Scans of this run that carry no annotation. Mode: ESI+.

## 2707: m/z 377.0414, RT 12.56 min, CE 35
m/z (Th)|rel_int
308.0098|31
308.9978|100

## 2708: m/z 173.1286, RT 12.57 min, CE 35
m/z (Th)|rel_int
99.1178|5
99.9686|6
114.9373|6
127.0292|17
131.1354|16
132.0381|100
143.9563|5
145.1277|16
149.8905|6
153.1367|9
155.0201|78
156.0901|11
161.8867|8

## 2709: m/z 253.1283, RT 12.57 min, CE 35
m/z (Th)|rel_int
91.1022|10
127.1060|15
145.0671|43
157.0767|6
163.0040|100
168.9908|14
197.1807|6
199.1736|19
207.1064|8
208.2402|18
211.1374|5
216.9174|27
235.1628|25
236.1765|6

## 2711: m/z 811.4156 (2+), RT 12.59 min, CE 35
m/z (Th)|rel_int
666.2526|11
679.7675|8
680.4636|55
722.8207|13
723.6157|5
728.4930|8
736.7762|100
737.4845|40
788.6030|22
793.5536|12
802.1981|5
1065.4701|6
1066.4370|8
1164.6331|9
1165.5752|17
1166.5854|8
1222.5286|8

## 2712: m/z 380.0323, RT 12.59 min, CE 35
m/z (Th)|rel_int
311.9500|100

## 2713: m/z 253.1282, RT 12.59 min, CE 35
m/z (Th)|rel_int
91.1182|13
127.0381|21
145.0331|29
151.0927|5
156.9745|6
163.0269|100
169.2121|10
197.1766|4
199.0581|22
207.1463|8
208.1996|26
211.1679|4
217.0221|19
225.2151|9
235.0252|23
236.1069|7
243.8928|7
244.7402|5

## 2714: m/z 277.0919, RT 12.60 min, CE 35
m/z (Th)|rel_int
115.0402|100
137.1335|5
205.0793|49
221.0985|4
231.0579|11
235.2412|41
259.0836|41

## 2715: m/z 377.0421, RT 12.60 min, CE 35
m/z (Th)|rel_int
307.9893|27
308.9650|100

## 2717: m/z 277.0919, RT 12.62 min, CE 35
m/z (Th)|rel_int
86.9751|5
115.0585|100
205.1396|19
235.2099|23
248.8823|4
259.0721|35

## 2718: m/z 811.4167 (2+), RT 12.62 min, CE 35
m/z (Th)|rel_int
666.1899|14
680.2592|46
680.9584|15
722.8307|12
723.6093|5
736.7610|100
737.5333|31
788.3047|17
789.0455|10
793.7618|11
995.4417|4
1066.4579|7
1164.5042|8
1165.5056|19
1166.4520|5
1222.5874|7

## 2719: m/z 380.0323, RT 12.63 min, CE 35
m/z (Th)|rel_int
311.9649|100

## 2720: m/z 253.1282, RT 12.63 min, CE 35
m/z (Th)|rel_int
84.9843|6
90.9737|11
97.0516|5
109.1032|4
126.9885|10
145.0612|39
163.0461|100
169.0277|10
197.2129|19
199.0935|36
207.0059|16
208.1724|57
212.0287|4
217.1267|30
223.0365|11
225.0491|33
228.0978|5
230.9770|8
235.0975|50
244.0967|19

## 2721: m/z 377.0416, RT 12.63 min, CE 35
m/z (Th)|rel_int
307.9780|30
308.9644|100

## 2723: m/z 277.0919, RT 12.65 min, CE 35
m/z (Th)|rel_int
115.0565|100
235.2724|5
259.0997|5

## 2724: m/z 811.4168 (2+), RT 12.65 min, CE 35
m/z (Th)|rel_int
666.4039|18
680.3719|58
722.9503|21
727.8059|4
728.4739|5
736.4285|27
737.0365|100
737.8943|4
788.5098|22
793.3235|6
794.0664|8
1065.5364|6
1066.4984|7
1164.4480|8
1165.4597|18
1166.4663|8
1222.5170|8

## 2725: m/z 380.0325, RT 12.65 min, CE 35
m/z (Th)|rel_int
311.9344|100

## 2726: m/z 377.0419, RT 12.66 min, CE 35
m/z (Th)|rel_int
307.9907|32
308.9623|100

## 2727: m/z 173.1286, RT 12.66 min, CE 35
m/z (Th)|rel_int
59.0740|10
98.1376|7
99.1002|10
114.1379|4
127.0738|16
132.0499|100
141.1338|7
143.1063|5
152.0953|71
153.0625|16
155.1164|72
156.1712|5
161.0254|18
164.0796|17
167.1233|10

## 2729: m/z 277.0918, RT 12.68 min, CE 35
m/z (Th)|rel_int
115.0174|100
259.0613|4

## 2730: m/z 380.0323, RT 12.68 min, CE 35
m/z (Th)|rel_int
311.9258|100

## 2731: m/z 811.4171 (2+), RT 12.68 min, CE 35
m/z (Th)|rel_int
666.4827|14
680.2784|48
680.9929|15
722.7873|9
736.7662|100
737.4736|36
788.2871|13
788.9059|8
793.6062|14
794.5151|5
802.0568|5
1065.4784|5
1066.4764|8
1164.5234|7
1165.5610|20
1166.5684|6
1221.4779|4
1222.4811|8

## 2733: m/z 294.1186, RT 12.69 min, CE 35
m/z (Th)|rel_int
249.0276|100
276.0527|10

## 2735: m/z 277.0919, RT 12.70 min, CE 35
m/z (Th)|rel_int
115.0595|100
259.0057|5

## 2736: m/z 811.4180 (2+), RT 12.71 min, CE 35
m/z (Th)|rel_int
666.1371|15
680.2134|52
680.9075|22
723.0020|19
727.8257|5
736.8243|100
737.6144|25
788.4848|26
793.9763|9
802.1022|4
995.4213|4
1065.6007|5
1066.4390|8
1164.4932|7
1165.5017|19
1166.5284|7
1222.4941|8
1223.5466|4

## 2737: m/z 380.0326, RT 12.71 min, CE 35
m/z (Th)|rel_int
311.9435|100

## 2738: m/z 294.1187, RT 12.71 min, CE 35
m/z (Th)|rel_int
249.0655|100
276.2323|9

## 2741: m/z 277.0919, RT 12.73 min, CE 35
m/z (Th)|rel_int
115.1427|100

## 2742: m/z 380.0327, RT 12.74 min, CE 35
m/z (Th)|rel_int
311.9574|100

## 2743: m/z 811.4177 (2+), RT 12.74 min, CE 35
m/z (Th)|rel_int
666.1695|9
680.4114|48
722.8163|12
736.9472|100
737.8931|4
788.4612|15
793.2842|5
794.0892|6
802.1290|4
1065.4928|4
1066.4427|5
1164.6145|7
1165.5601|15
1222.5334|6

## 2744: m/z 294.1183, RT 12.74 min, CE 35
m/z (Th)|rel_int
249.2074|100
276.2492|7

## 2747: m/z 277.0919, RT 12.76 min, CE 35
m/z (Th)|rel_int
115.0539|100

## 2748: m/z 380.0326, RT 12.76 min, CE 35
m/z (Th)|rel_int
311.9401|100

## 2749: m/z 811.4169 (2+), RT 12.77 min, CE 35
m/z (Th)|rel_int
666.1916|13
680.2062|46
681.0481|11
723.0508|15
728.1989|5
736.9031|100
737.8616|6
788.3772|15
789.0721|6
793.2038|4
794.1092|7
1066.5022|5
1164.5410|7
1165.5344|15
1166.4818|5
1222.5421|9

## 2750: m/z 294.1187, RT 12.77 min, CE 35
m/z (Th)|rel_int
249.0621|100
276.0957|6

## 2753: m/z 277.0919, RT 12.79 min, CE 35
m/z (Th)|rel_int
87.0730|6
115.0297|100

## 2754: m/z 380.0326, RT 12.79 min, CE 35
m/z (Th)|rel_int
311.9565|100

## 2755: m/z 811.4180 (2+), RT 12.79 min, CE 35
m/z (Th)|rel_int
666.4691|14
680.2174|44
681.0002|15
722.7687|10
723.4712|7
728.0811|7
736.7657|100
737.4873|36
788.4911|25
793.6907|11
802.0900|4
995.5154|5
1066.4163|9
1164.6255|7
1165.5603|18
1166.4731|6
1222.4640|7

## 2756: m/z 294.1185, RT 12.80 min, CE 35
m/z (Th)|rel_int
249.0310|100

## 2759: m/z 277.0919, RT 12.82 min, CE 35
m/z (Th)|rel_int
115.1334|100

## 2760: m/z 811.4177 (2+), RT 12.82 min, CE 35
m/z (Th)|rel_int
666.2208|9
679.8920|12
680.5271|39
722.9681|11
728.0861|5
736.9425|100
737.9276|4
788.5358|20
794.0724|8
1066.5009|5
1164.4768|7
1165.5023|14
1166.5756|4
1222.5017|6

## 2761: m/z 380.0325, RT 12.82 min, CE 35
m/z (Th)|rel_int
311.9055|100

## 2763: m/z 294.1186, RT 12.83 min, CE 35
m/z (Th)|rel_int
249.0965|100
276.1803|9

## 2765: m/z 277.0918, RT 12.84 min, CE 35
m/z (Th)|rel_int
87.0796|7
115.0527|100
235.2043|5

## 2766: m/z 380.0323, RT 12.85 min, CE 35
m/z (Th)|rel_int
311.9842|100

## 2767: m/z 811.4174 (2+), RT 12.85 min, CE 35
m/z (Th)|rel_int
665.8430|5
666.4523|12
667.1501|4
680.2422|51
680.9742|16
722.8494|12
723.6272|5
728.1863|5
736.7936|100
737.4603|39
788.4601|25
793.7226|9
802.0762|4
1065.4718|5
1066.4583|9
1164.6865|10
1165.5416|20
1166.5316|6
1222.5244|9

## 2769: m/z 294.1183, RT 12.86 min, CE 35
m/z (Th)|rel_int
249.0710|100
276.1443|8

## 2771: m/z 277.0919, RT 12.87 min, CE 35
m/z (Th)|rel_int
86.9770|6
115.1242|100

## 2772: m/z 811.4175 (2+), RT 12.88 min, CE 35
m/z (Th)|rel_int
666.4777|11
679.9082|15
680.5125|49
722.7546|15
723.5005|5
728.4330|5
736.7803|100
737.4824|32
788.3035|15
788.9493|6
793.7227|13
1066.3748|9
1164.6038|11
1165.5328|15
1166.4681|6
1222.4736|10

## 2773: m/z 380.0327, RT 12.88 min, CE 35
m/z (Th)|rel_int
311.9438|100

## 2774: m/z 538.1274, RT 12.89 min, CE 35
m/z (Th)|rel_int
231.2020|8
306.0841|12
317.1914|5
334.0010|100
409.0408|60
520.1573|10

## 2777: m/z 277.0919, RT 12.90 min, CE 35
m/z (Th)|rel_int
87.0060|6
115.0482|100

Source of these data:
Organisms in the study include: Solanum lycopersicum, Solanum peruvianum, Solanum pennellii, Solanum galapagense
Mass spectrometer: LTQ-FT (Thermo Fisher Scientific)
This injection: organism: Solanum lycopersicum; cultivar: Micro-Tom; tissue: fruit
Title: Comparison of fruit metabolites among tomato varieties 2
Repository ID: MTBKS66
